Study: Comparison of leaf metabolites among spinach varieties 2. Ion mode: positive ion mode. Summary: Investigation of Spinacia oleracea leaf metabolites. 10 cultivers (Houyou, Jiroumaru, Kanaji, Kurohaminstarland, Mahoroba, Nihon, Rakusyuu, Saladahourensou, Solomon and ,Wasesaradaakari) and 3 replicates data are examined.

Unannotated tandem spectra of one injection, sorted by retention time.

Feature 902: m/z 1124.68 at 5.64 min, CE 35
994.54 45
995.58 81
1037.68 28
1038.59 36
1065.64 572
1066.64 999
1095.70 26
1096.73 37
1105.66 113
1106.64 270

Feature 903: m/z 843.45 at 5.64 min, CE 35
464.08 196
472.26 205
577.68 477
647.64 442
681.56 73
696.46 999

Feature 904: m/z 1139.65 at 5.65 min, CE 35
1010.59 34
1053.58 25
1081.59 999
1111.67 31
1121.64 334

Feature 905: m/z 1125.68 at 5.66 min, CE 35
864.62 24
995.52 64
996.67 79
1039.74 35
1066.56 621
1067.61 999
1096.78 24
1097.78 33
1106.70 128
1107.68 249

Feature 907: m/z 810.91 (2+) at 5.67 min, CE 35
308.14 35
538.54 27
666.07 221
679.88 511
680.49 314
722.68 175
727.67 58
736.38 999
737.00 717
787.89 137
788.54 149
793.30 108
801.63 49
994.47 78
995.52 33
1065.46 116
1066.49 55
1164.60 275
1165.57 166
1166.53 27
1221.58 106
1222.57 70

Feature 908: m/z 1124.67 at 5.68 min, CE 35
994.58 39
995.61 67
1037.81 31
1038.66 37
1065.70 535
1066.67 999
1095.79 23
1096.72 34
1105.67 133
1106.63 249

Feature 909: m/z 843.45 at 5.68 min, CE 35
820.35 999

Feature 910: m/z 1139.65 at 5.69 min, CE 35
1010.47 38
1053.49 27
1081.56 999
1111.60 25
1121.59 343

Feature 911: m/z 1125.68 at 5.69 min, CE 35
995.67 65
996.59 58
1038.60 27
1039.76 49
1063.48 20
1066.58 847
1067.65 999
1096.64 32
1097.66 42
1106.75 166
1107.72 274

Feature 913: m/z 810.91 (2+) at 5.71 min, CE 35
308.18 41
665.89 108
666.56 109
680.05 681
680.89 114
722.65 203
728.29 40
736.38 999
737.04 756
788.05 284
788.92 44
792.74 57
793.48 78
794.26 41
801.41 41
994.46 49
1065.51 118
1066.45 87
1164.55 267
1165.63 142
1221.58 122
1222.57 67

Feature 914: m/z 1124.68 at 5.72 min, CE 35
994.66 48
995.62 86
1037.63 26
1038.74 39
1065.71 754
1066.63 999
1095.65 25
1096.67 45
1105.72 124
1106.69 305

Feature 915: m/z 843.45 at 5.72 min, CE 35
288.42 225
526.61 43
810.72 999

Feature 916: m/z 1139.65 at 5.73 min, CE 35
1010.57 39
1053.68 31
1081.59 999
1111.65 24
1121.60 373

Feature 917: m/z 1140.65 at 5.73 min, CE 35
1011.63 54
1054.59 40
1081.73 221
1082.59 999
1083.68 31
1121.69 46
1122.64 503

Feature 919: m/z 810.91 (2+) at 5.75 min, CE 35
308.34 36
439.21 48
666.11 186
666.91 50
679.77 451
680.47 485
722.65 201
727.74 83
736.35 999
737.03 764
788.15 307
793.29 146
793.95 54
801.68 89
994.44 83
1065.47 116
1066.57 54
1164.53 305
1165.52 162
1166.74 40
1221.56 103
1222.49 49

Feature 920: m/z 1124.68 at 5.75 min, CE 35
863.49 20
864.56 24
994.52 52
995.59 63
1037.63 25
1038.65 41
1065.64 547
1066.61 999
1067.59 21
1096.68 28
1105.66 117
1106.66 237

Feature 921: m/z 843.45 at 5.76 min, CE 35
421.04 310
650.39 999

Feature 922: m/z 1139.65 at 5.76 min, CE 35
1010.68 38
1053.64 47
1081.59 999
1082.64 42
1111.70 37
1121.61 399
1122.65 24

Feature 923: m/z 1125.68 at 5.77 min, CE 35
864.48 24
865.46 22
995.55 44
996.64 67
1038.66 23
1039.62 37
1065.94 69
1066.66 469
1067.65 999
1096.66 22
1097.55 40
1106.65 139
1107.64 221

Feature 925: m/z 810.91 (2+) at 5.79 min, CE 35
439.02 25
539.43 22
666.08 120
667.04 27
680.06 494
680.89 91
722.66 108
723.56 28
727.60 55
736.59 999
737.41 125
788.12 226
792.86 52
793.65 69
801.96 27
994.54 30
1065.49 64
1066.50 56
1164.51 222
1165.64 127
1221.58 67
1222.68 56

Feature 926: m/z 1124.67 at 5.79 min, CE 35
863.53 25
994.63 73
995.66 71
1037.74 39
1038.67 36
1065.70 999
1066.66 942
1067.61 22
1095.66 40
1096.68 38
1105.70 244
1106.66 241

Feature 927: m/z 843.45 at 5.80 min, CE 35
458.62 330
780.63 999

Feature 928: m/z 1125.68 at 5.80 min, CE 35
995.72 34
996.71 57
1039.66 27
1066.54 340
1067.61 999
1097.73 32
1106.84 134
1107.71 246

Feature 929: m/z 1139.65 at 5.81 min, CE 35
1010.58 41
1053.70 33
1081.59 999
1082.64 30
1111.69 40
1121.61 382

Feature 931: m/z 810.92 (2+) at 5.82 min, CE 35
308.27 43
439.00 33
666.10 261
671.18 33
680.07 869
681.08 50
722.63 229
727.86 95
736.34 999
737.04 770
788.13 323
789.05 35
792.96 64
793.65 81
801.64 63
994.47 69
1065.59 134
1066.51 56
1164.55 300
1165.61 155
1221.54 99
1222.44 66

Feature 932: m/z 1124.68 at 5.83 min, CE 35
863.54 26
898.52 20
994.68 63
995.64 76
1037.75 24
1038.64 46
1065.79 930
1066.68 999
1095.69 25
1096.70 47
1105.68 164
1106.66 306

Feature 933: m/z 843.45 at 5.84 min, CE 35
600.38 893
625.55 999
823.11 898

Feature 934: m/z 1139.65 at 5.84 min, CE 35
1010.59 35
1053.50 32
1081.56 999
1082.56 21
1111.47 33
1121.06 34
1121.67 330

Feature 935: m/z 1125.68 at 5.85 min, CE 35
995.90 37
996.83 49
1039.67 42
1066.02 63
1066.76 206
1067.63 999
1097.72 56
1106.84 49
1107.71 287

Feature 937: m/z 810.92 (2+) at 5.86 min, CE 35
308.27 21
665.99 102
679.89 310
680.50 217
722.73 123
727.72 37
736.59 999
737.46 80
788.10 166
793.37 83
801.66 36
994.49 55
1065.51 62
1066.55 29
1164.60 156
1165.62 95
1221.61 53
1222.52 36

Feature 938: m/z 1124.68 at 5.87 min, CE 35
863.53 24
898.63 21
994.56 70
995.68 67
1037.62 24
1038.70 33
1065.62 887
1066.63 999
1095.64 29
1096.63 39
1105.67 232
1106.67 263

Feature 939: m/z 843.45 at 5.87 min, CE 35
659.50 310
712.02 999
820.80 581
825.63 777

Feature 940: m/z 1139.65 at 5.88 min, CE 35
1010.61 39
1053.60 40
1081.60 999
1082.75 26
1111.56 23
1121.62 344

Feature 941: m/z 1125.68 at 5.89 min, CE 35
865.67 23
995.63 50
996.61 75
1039.72 40
1066.59 772
1067.64 999
1096.62 21
1097.70 37
1106.63 152
1107.66 267

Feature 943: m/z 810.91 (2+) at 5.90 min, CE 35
308.22 27
538.44 27
666.07 122
666.95 23
680.07 516
680.88 50
722.61 142
727.69 55
736.60 999
737.45 99
788.10 197
793.15 64
794.16 47
801.72 41
994.50 45
995.53 25
1065.48 70
1066.54 40
1164.60 154
1165.52 88
1221.57 78
1222.55 35

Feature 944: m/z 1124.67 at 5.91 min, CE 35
864.61 21
994.61 42
995.62 72
1037.64 20
1038.60 34
1065.65 410
1066.62 999
1096.70 28
1105.82 111
1106.71 221

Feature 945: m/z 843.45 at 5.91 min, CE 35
647.71 687
682.43 999
739.65 411
797.31 141

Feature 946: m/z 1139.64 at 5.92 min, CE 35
1010.53 32
1053.59 31
1081.61 999
1111.63 32
1121.61 367

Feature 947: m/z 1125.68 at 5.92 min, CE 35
995.68 21
996.67 78
1039.64 40
1063.68 23
1066.75 310
1067.67 999
1097.70 32
1106.82 43
1107.77 254

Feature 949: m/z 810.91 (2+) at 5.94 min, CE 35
456.20 28
665.79 60
666.40 45
680.07 433
680.91 45
722.39 50
723.12 67
727.67 31
728.69 34
736.56 999
737.50 145
788.10 186
793.08 76
793.93 30
801.82 37
994.53 30
1065.54 82
1066.50 47
1164.51 177
1165.53 95
1221.52 77
1222.61 32

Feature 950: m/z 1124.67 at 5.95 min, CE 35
863.53 29
864.64 23
898.59 20
994.61 75
995.68 64
1037.66 29
1038.72 42
1065.61 938
1066.66 999
1095.62 32
1096.65 39
1105.68 208
1106.66 243

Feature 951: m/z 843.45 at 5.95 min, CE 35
308.01 999
583.10 313
695.66 572
804.72 405

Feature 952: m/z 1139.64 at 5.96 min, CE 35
1010.57 51
1053.75 27
1081.59 999
1082.62 34
1111.65 27
1121.59 417

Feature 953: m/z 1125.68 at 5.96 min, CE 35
865.56 23
995.50 22
996.15 30
996.84 62
1039.74 41
1065.90 50
1066.77 365
1067.68 999
1097.71 34
1106.91 77
1107.73 283

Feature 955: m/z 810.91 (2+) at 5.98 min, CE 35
665.78 73
666.41 83
680.10 358
680.92 95
722.63 171
723.46 31
727.80 33
736.55 999
737.48 132
788.21 153
793.24 73
793.92 25
994.47 39
1065.56 60
1066.43 33
1164.52 147
1165.52 66
1166.58 25
1221.65 51
1222.67 28
1358.71 20

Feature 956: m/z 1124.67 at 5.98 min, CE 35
994.60 34
995.65 63
1038.67 48
1065.65 539
1066.59 999
1095.73 24
1096.78 38
1105.71 130
1106.69 261

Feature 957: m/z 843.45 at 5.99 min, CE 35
605.95 999

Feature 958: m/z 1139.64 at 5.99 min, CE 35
1010.69 32
1053.60 23
1081.62 999
1082.66 32
1111.71 25
1121.63 388

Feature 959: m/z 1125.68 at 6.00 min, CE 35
995.81 56
996.73 46
1039.68 34
1066.08 116
1066.81 826
1067.68 999
1097.80 45
1106.66 153
1107.72 317

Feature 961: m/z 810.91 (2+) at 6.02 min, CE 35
308.35 36
456.27 37
666.14 271
680.09 765
681.20 58
722.38 100
722.99 111
727.64 66
736.33 999
737.03 784
788.18 288
789.00 40
793.16 128
793.96 53
994.43 55
1065.47 143
1066.58 88
1164.53 316
1165.60 145
1166.58 37
1221.65 114
1222.61 44

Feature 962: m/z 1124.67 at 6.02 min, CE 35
899.74 21
995.65 84
1038.68 27
1065.66 165
1066.64 999
1067.60 26
1096.69 57
1106.58 280

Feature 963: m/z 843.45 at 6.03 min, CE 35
687.30 87
779.60 999
815.49 423

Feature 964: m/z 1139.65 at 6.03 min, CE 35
1010.58 42
1053.65 30
1081.57 999
1082.56 28
1111.53 24
1121.57 373

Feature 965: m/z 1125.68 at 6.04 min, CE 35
995.53 34
996.66 70
1039.39 33
1066.79 285
1067.65 999
1097.56 44
1106.88 47
1107.66 260

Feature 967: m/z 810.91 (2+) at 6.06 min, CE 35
308.28 39
538.31 34
666.14 223
679.88 569
680.49 408
722.69 237
723.49 34
727.67 93
736.34 999
737.03 786
788.10 352
793.23 89
793.99 61
801.76 48
994.46 54
1065.43 119
1066.52 66
1164.55 318
1165.52 148
1166.64 34
1221.65 145
1222.62 66

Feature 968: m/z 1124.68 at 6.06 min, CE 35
864.67 21
898.74 23
994.58 74
995.62 76
1037.67 35
1038.72 36
1065.65 974
1066.66 999
1095.71 28
1096.62 31
1105.63 229
1106.69 266

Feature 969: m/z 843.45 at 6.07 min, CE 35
593.34 786
681.33 425
712.57 999
799.53 129

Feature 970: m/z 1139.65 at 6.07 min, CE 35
1010.48 52
1053.54 42
1081.57 999
1082.62 31
1111.67 28
1121.59 390

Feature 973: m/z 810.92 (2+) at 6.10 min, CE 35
308.29 36
666.02 209
680.05 717
680.97 53
722.60 163
727.73 33
728.42 61
736.37 999
737.00 794
780.24 33
788.12 280
789.05 73
792.84 63
793.54 95
801.72 65
994.57 59
1065.47 120
1066.53 60
1164.56 251
1165.54 143
1221.58 86
1222.53 54

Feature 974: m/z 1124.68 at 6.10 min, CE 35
994.59 41
995.69 57
1037.73 25
1038.70 37
1065.62 590
1066.62 999
1096.63 40
1105.65 127
1106.66 263

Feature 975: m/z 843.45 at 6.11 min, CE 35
605.72 450
803.54 730
811.59 999
825.60 890

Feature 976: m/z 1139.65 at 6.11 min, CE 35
1010.56 49
1053.54 22
1081.61 999
1082.47 31
1111.65 31
1121.63 355

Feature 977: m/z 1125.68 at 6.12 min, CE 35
864.53 21
995.66 51
996.76 64
1038.55 34
1039.63 45
1066.63 825
1067.68 999
1097.72 39
1106.69 160
1107.69 263
